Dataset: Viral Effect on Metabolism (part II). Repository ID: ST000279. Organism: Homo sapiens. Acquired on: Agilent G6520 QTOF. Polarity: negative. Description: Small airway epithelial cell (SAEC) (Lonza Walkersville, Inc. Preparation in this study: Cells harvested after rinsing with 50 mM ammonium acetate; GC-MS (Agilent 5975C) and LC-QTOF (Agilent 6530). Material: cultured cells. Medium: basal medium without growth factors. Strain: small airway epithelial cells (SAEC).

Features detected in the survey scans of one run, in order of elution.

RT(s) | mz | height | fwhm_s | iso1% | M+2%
1819 | 337.233 | 1.6e3 | 14 | - | -
1819 | 267.145 | 1.4e3 | 27 | - | -
1820 | 263.101 | 1.7e3 | 10 | - | -
1821 | 195.042 | 1.5e3 | 12 | - | -
1822 | 261.126 | 1.3e3 | 45 | - | -
1824 | 235.040 | 1.4e3 | 15 | - | -
1825 | 475.297 | 1.5e3 | 26 | - | -
1825 | 237.091 | 1.5e3 | 29 | - | -
1826 | 157.032 | 1.4e3 | 127 | - | -
1826 | 208.933 | 1.4e3 | 9 | - | -
1826 | 134.974 | 1.3e3 | 53 | - | -
1826 | 287.046 | 1.2e3 | 50 | - | -
1828 | 183.008 | 1.6e3 | 147 | - | -
1829 | 494.969 | 1.6e3 | 156 | - | -
1829 | 145.032 | 1.4e3 | 67 | - | -
1829 | 463.286 | 1.4e3 | 27 | - | -
1831 | 609.357 | 1.3e3 | 24 | - | -
1834 | 156.950 | 1.5e3 | 9 | - | -
1834 | 316.064 | 1.3e3 | 97 | - | -
1835 | 311.168 | 1.5e3 | 47 | - | -
1836 | 194.057 | 1.8e3 | 97 | - | -
1837 | 347.012 | 1.3e3 | 42 | - | -
1837 | 365.244 | 1.3e3 | 14 | - | -
1838 | 480.970 | 1.8e3 | 77 | - | -
1838 | 263.104 | 1.7e3 | 41 | - | -
1838 | 391.237 | 1.4e3 | 107 | - | -
1838 | 367.067 | 1.2e3 | 5 | - | -
1839 | 237.093 | 1.4e3 | 27 | - | -
1839 | 269.243 | 1.2e3 | 8 | - | -
1840 | 132.013 | 1.4e3 | 50 | - | -
1840 | 277.054 | 1.3e3 | 14 | - | -
1843 | 156.948 | 1.7e3 | 13 | - | -
1843 | 116.999 | 1.5e3 | 56 | - | -
1845 | 304.169 | 1.4e3 | 48 | - | -
1845 | 294.985 | 1.3e3 | 17 | - | -
1846 | 383.119 | 1.8e3 | 77 | - | -
1846 | 261.127 | 1.3e3 | 12 | - | -
1847 | 344.990 | 1.5e3 | 8 | - | -
1848 | 430.974 | 1.9e3 | 293 | - | -
1848 | 435.277 | 1.3e3 | 21 | - | -
1850 | 254.072 | 1.4e3 | 13 | - | -
1851 | 609.352 | 1.2e3 | 7 | - | -
1852 | 341.033 | 1.4e3 | 10 | - | -
1853 | 369.101 | 1.7e3 | 50 | - | -
1854 | 530.966 | 1.3e3 | 99 | - | -
1855 | 448.263 | 2.2e3 | 245 | - | -
1855 | 287.101 | 1.7e3 | 116 | - | -
1855 | 195.037 | 1.5e3 | 14 | - | -
1855 | 176.984 | 1.2e3 | 54 | - | -
1856 | 419.241 | 1.2e3 | 14 | - | -
1857 | 307.014 | 2.4e3 | 149 | - | -
1857 | 258.922 | 1.7e3 | 95 | - | -
1857 | 365.255 | 1.4e3 | 6 | - | -
1860 | 277.054 | 1.4e3 | 8 | - | -
1860 | 286.911 | 1.3e3 | 98 | - | -
1860 | 194.987 | 1.2e3 | 12 | - | -
1861 | 178.045 | 1.4e3 | 83 | - | -
1861 | 449.282 | 1.4e3 | 41 | - | -
1862 | 352.086 | 1.4e3 | 25 | - | -
1862 | 463.291 | 1.2e3 | 11 | - | -
1864 | 372.111 | 1.5e3 | 78 | - | -
1864 | 156.951 | 1.4e3 | 24 | - | -
1867 | 312.987 | 2.3e3 | 175 | - | -
1867 | 383.122 | 1.5e3 | 30 | - | -
1867 | 116.999 | 1.3e3 | 39 | - | -
1868 | 221.029 | 1.2e3 | 35 | - | -
1869 | 352.090 | 1.3e3 | 9 | - | -
1870 | 263.043 | 3.0e3 | 88 | - | -
1871 | 473.282 | 1.2e3 | 16 | - | -
1871 | 254.074 | 1.2e3 | 76 | - | -
1874 | 418.251 | 1.4e3 | 61 | - | -
1874 | 237.092 | 1.3e3 | 22 | - | -
1875 | 195.040 | 1.3e3 | 12 | - | -
1877 | 334.145 | 1.8e3 | 186 | - | -
1877 | 582.369 | 1.2e3 | 24 | - | -
1878 | 580.963 | 1.3e3 | 33 | - | -
1880 | 194.986 | 1.4e3 | 34 | - | -
1881 | 271.027 | 3.3e3 | 99 | - | -
1881 | 291.102 | 2.6e3 | 121 | - | -
1882 | 261.127 | 1.4e3 | 102 | - | -
1882 | 369.096 | 1.4e3 | 13 | - | -
1884 | 263.101 | 1.6e3 | 122 | - | -
1885 | 221.030 | 1.3e3 | 29 | - | -
1886 | 352.092 | 1.4e3 | 16 | - | -
1887 | 230.990 | 3.7e3 | 9 | - | -
1887 | 248.055 | 2.1e3 | 92 | - | -
1888 | 269.246 | 1.5e3 | 94 | - | -
1888 | 609.356 | 1.3e3 | 42 | - | -
1890 | 434.285 | 1.5e3 | 37 | - | -
1890 | 591.336 | 1.3e3 | 42 | - | -
1892 | 291.100 | 2.3e3 | 12 | - | -
1892 | 352.089 | 1.7e3 | 87 | - | -
1893 | 345.086 | 2.0e3 | 6 | - | -
1893 | 446.272 | 1.3e3 | 56 | - | -
1894 | 423.101 | 1.5e3 | 8 | - | -
1894 | 361.189 | 1.4e3 | 130 | - | -
1895 | 134.974 | 1.2e3 | 59 | - | -
1897 | 194.055 | 1.6e3 | 7 | - | -
1897 | 195.039 | 1.4e3 | 20 | - | -
1897 | 352.856 | 1.3e3 | 205 | - | -
1898 | 345.089 | 2.1e3 | 47 | - | -
1899 | 365.256 | 1.3e3 | 32 | - | -
1900 | 459.308 | 1.5e3 | 119 | - | -
1902 | 352.035 | 2.0e3 | 7 | - | -
1902 | 447.270 | 1.7e3 | 10 | - | -
1902 | 325.185 | 1.6e3 | 70 | - | -
1906 | 269.044 | 1.7e3 | 229 | - | -
1906 | 344.996 | 1.7e3 | 13 | - | -
1906 | 365.251 | 1.3e3 | 14 | - | -
1907 | 210.922 | 1.2e3 | 23 | - | -
1908 | 447.272 | 2.0e3 | 128 | - | -
1908 | 287.099 | 1.6e3 | 9 | - | -
1909 | 117.000 | 1.6e3 | 116 | - | -
1909 | 289.118 | 1.4e3 | 10 | - | -
1909 | 195.046 | 1.3e3 | 7 | - | -
1910 | 372.110 | 1.3e3 | 36 | - | -
1913 | 194.057 | 1.6e3 | 73 | - | -
1913 | 269.248 | 1.5e3 | 7 | - | -
1914 | 263.042 | 2.9e3 | 77 | - | -
1914 | 344.999 | 1.4e3 | 12 | - | -
1917 | 341.029 | 2.0e3 | 172 | - | -
1919 | 344.993 | 1.6e3 | 19 | - | -
1919 | 257.048 | 1.3e3 | 14 | - | -
1920 | 145.032 | 1.5e3 | 13 | - | -
1921 | 394.973 | 1.8e3 | 23 | - | -
1921 | 156.949 | 1.6e3 | 21 | - | -
1921 | 390.247 | 1.3e3 | 8 | - | -
1922 | 174.957 | 2.1e3 | 174 | - | -
1922 | 287.046 | 1.3e3 | 45 | - | -
1922 | 210.920 | 1.3e3 | 32 | - | -
1923 | 369.101 | 1.6e3 | 51 | - | -
1923 | 276.049 | 1.5e3 | 140 | - | -
1923 | 347.013 | 1.4e3 | 64 | - | -
1925 | 261.058 | 2.4e3 | 200 | - | -
1926 | 307.017 | 2.2e3 | 6 | - | -
1926 | 365.254 | 1.3e3 | 12 | - | -
1927 | 258.920 | 1.2e3 | 10 | - | -
1928 | 119.137 | 1.3e3 | 27 | - | -
1929 | 230.992 | 3.6e3 | 45 | - | -
1929 | 286.047 | 1.8e3 | 87 | - | -
1929 | 311.169 | 1.6e3 | 66 | - | -
1929 | 434.284 | 1.3e3 | 17 | - | -
1930 | 138.942 | 1.7e3 | 205 | - | -
1930 | 194.986 | 1.3e3 | 78 | - | -
1930 | 195.037 | 1.3e3 | 10 | - | -
1933 | 254.075 | 1.3e3 | 159 | - | -
1934 | 221.030 | 1.3e3 | 17 | - | -
1936 | 418.249 | 1.5e3 | 20 | - | -
1941 | 156.951 | 1.7e3 | 24 | - | -
1942 | 230.991 | 3.7e3 | 12 | - | -
1943 | 473.288 | 1.3e3 | 8 | - | -
1944 | 366.053 | 1.7e3 | 352 | - | -
1945 | 211.065 | 3.0e3 | 346 | - | -
1945 | 307.012 | 2.1e3 | 26 | - | -
1945 | 383.120 | 1.6e3 | 53 | - | -
1946 | 434.287 | 1.3e3 | 9 | - | -
1948 | 235.045 | 1.7e3 | 126 | - | -
1949 | 345.089 | 2.3e3 | 62 | - | -
1952 | 248.057 | 1.9e3 | 8 | - | -
1952 | 258.923 | 1.4e3 | 25 | - | -
1953 | 344.995 | 1.6e3 | 30 | - | -
1953 | 119.137 | 1.4e3 | 5 | - | -
1954 | 276.049 | 1.5e3 | 21 | - | -
1954 | 186.976 | 1.3e3 | 9 | - | -
1954 | 195.039 | 1.3e3 | 21 | - | -
1956 | 234.049 | 2.1e3 | 258 | - | -
1956 | 277.052 | 1.7e3 | 52 | - | -
1956 | 269.246 | 1.5e3 | 54 | - | -
1958 | 307.015 | 2.0e3 | 18 | - | -
1959 | 383.121 | 1.7e3 | 45 | - | -
1959 | 397.139 | 1.5e3 | 13 | - | -
1960 | 365.252 | 1.4e3 | 7 | - | -
1960 | 449.285 | 1.3e3 | 26 | - | -
1962 | 334.144 | 1.7e3 | 120 | - | -
1962 | 443.084 | 1.4e3 | 5 | - | -
1962 | 254.023 | 1.3e3 | 70 | - | -
1966 | 221.029 | 1.3e3 | 24 | - | -
1967 | 176.984 | 1.2e3 | 8 | - | -
1968 | 230.990 | 3.5e3 | 6 | - | -
1969 | 234.051 | 1.6e3 | 18 | - | -
1969 | 372.111 | 1.3e3 | 34 | - | -
1970 | 369.099 | 1.2e3 | 11 | - | -
1971 | 307.013 | 2.2e3 | 68 | - | -
1971 | 156.951 | 1.4e3 | 8 | - | -
1971 | 195.036 | 1.2e3 | 12 | - | -
1973 | 271.027 | 2.9e3 | 32 | - | -
1975 | 276.048 | 1.3e3 | 7 | - | -
1976 | 176.983 | 1.2e3 | 80 | - | -
1977 | 250.037 | 1.2e3 | 10 | - | -
1979 | 261.125 | 1.3e3 | 56 | - | -
1980 | 156.955 | 1.4e3 | 14 | - | -
1980 | 423.099 | 1.3e3 | 39 | - | -
1980 | 254.072 | 1.2e3 | 13 | - | -
1982 | 265.031 | 1.3e3 | 5 | - | -
1983 | 248.053 | 2.2e3 | 81 | - | -
1983 | 289.075 | 1.3e3 | 31 | - | -
1984 | 221.029 | 1.2e3 | 14 | - | -
1986 | 194.055 | 1.8e3 | 12 | - | -
1986 | 286.049 | 1.5e3 | 13 | - | -
1986 | 344.992 | 1.5e3 | 12 | - | -
1987 | 230.992 | 3.4e3 | 8 | - | -
1987 | 434.286 | 1.2e3 | 12 | - | -
1988 | 372.108 | 1.3e3 | 29 | - | -
1990 | 145.034 | 1.4e3 | 119 | - | -
1992 | 372.114 | 1.2e3 | 22 | - | -
1993 | 352.087 | 1.4e3 | 33 | - | -
1993 | 194.985 | 1.2e3 | 29 | - | -
1995 | 365.258 | 1.8e3 | 14 | 34 | -
1996 | 186.975 | 1.5e3 | 79 | - | -
1999 | 271.025 | 2.6e3 | 45 | - | -
2002 | 137.028 | 2.8e3 | 4 | - | -
2002 | 325.184 | 2.3e3 | 130 | - | -
2002 | 263.102 | 1.7e3 | 27 | - | -
2002 | 883.000 | 1.7e3 | 17 | - | -
2002 | 255.377 | 1.6e3 | 124 | - | -
2002 | 941.002 | 1.6e3 | 5 | - | -
2002 | 123.010 | 1.5e3 | 4 | - | -
2002 | 282.252 | 1.5e3 | 9 | - | -
2002 | 125.009 | 1.3e3 | 24 | - | -
2002 | 285.263 | 1.2e3 | 33 | - | -
2003 | 383.117 | 1.6e3 | 23 | - | -
2003 | 287.097 | 1.5e3 | 7 | - | -
2003 | 369.104 | 1.4e3 | 6 | - | -
2004 | 475.295 | 1.3e3 | 146 | - | -
2008 | 345.091 | 1.9e3 | 10 | - | -
2008 | 235.043 | 1.7e3 | 28 | - | -
2008 | 156.952 | 1.3e3 | 11 | - | -
2010 | 397.136 | 1.5e3 | 51 | - | -
2011 | 287.102 | 1.5e3 | 16 | - | -
2012 | 277.051 | 1.3e3 | 16 | - | -
2013 | 291.101 | 2.3e3 | 173 | - | -
2014 | 220.066 | 2.3e3 | 19 | - | -
2014 | 117.000 | 1.4e3 | 33 | - | -
2015 | 369.102 | 1.4e3 | 50 | - | -
2015 | 221.035 | 1.2e3 | 16 | - | -
2018 | 418.249 | 1.4e3 | 92 | - | -
2020 | 352.090 | 1.4e3 | 53 | - | -
2021 | 196.997 | 1.9e3 | 65 | - | -
2021 | 277.048 | 1.2e3 | 10 | - | -
2022 | 156.958 | 1.2e3 | 9 | - | -
2025 | 361.190 | 1.4e3 | 78 | - | -
2025 | 316.063 | 1.3e3 | 136 | - | -
2026 | 367.065 | 1.3e3 | 7 | - | -
2030 | 383.121 | 1.5e3 | 35 | - | -
2030 | 276.049 | 1.4e3 | 115 | - | -
2030 | 119.136 | 1.3e3 | 11 | - | -
2032 | 271.026 | 2.9e3 | 41 | - | -
2033 | 397.136 | 1.5e3 | 31 | 33 | -
2034 | 344.995 | 1.5e3 | 44 | - | -
2036 | 347.087 | 1.2e3 | 21 | - | -
2038 | 230.991 | 3.8e3 | 83 | - | -
2038 | 248.053 | 2.2e3 | 63 | - | -
2042 | 265.027 | 1.3e3 | 13 | - | -
2043 | 307.012 | 2.2e3 | 29 | - | -
2043 | 261.124 | 1.4e3 | 10 | - | -
2046 | 277.050 | 1.4e3 | 11 | - | -
2047 | 341.031 | 1.7e3 | 8 | - | -
2048 | 156.949 | 1.4e3 | 20 | - | -
2049 | 397.140 | 1.3e3 | 4 | - | -
2051 | 352.036 | 2.0e3 | 40 | - | -
2052 | 196.997 | 1.8e3 | 11 | - | -
2053 | 287.097 | 1.4e3 | 6 | - | -
2054 | 447.273 | 1.8e3 | 19 | - | -
2054 | 258.924 | 1.4e3 | 12 | - | -
2056 | 383.117 | 1.3e3 | 8 | - | -
2058 | 459.307 | 1.3e3 | 50 | - | -
2058 | 254.024 | 1.2e3 | 36 | - | -
2060 | 194.987 | 1.7e3 | 49 | - | -
2060 | 461.290 | 1.5e3 | 93 | - | -
2061 | 117.000 | 1.4e3 | 25 | - | -
2062 | 369.097 | 1.3e3 | 27 | - | -
2062 | 244.985 | 1.2e3 | 50 | - | -
2066 | 265.029 | 1.3e3 | 25 | - | -
2066 | 210.921 | 1.2e3 | 23 | - | -
2069 | 257.046 | 1.6e3 | 27 | - | -
2069 | 347.086 | 1.3e3 | 28 | - | -
2071 | 344.996 | 1.5e3 | 15 | - | -
2072 | 327.017 | 1.9e3 | 12 | - | -
2072 | 366.052 | 1.5e3 | 40 | - | -
2074 | 194.055 | 1.6e3 | 7 | - | -
2075 | 156.950 | 1.5e3 | 15 | - | -
2076 | 258.922 | 1.4e3 | 140 | - | -
2076 | 352.088 | 1.3e3 | 18 | - | -
2078 | 248.050 | 2.2e3 | 10 | - | -
2079 | 277.051 | 1.4e3 | 23 | - | -
2080 | 145.033 | 1.3e3 | 86 | - | -
2081 | 289.076 | 1.3e3 | 17 | - | -
2083 | 352.035 | 1.7e3 | 7 | - | -
2084 | 195.038 | 1.3e3 | 26 | - | -
2086 | 312.985 | 1.3e3 | 13 | - | -
2086 | 250.032 | 1.3e3 | 7 | - | -
2087 | 344.987 | 1.5e3 | 8 | - | -
2088 | 265.026 | 1.3e3 | 13 | - | -
2089 | 271.026 | 2.6e3 | 22 | - | -
2091 | 194.988 | 1.3e3 | 13 | - | -
2091 | 221.028 | 1.3e3 | 20 | - | -
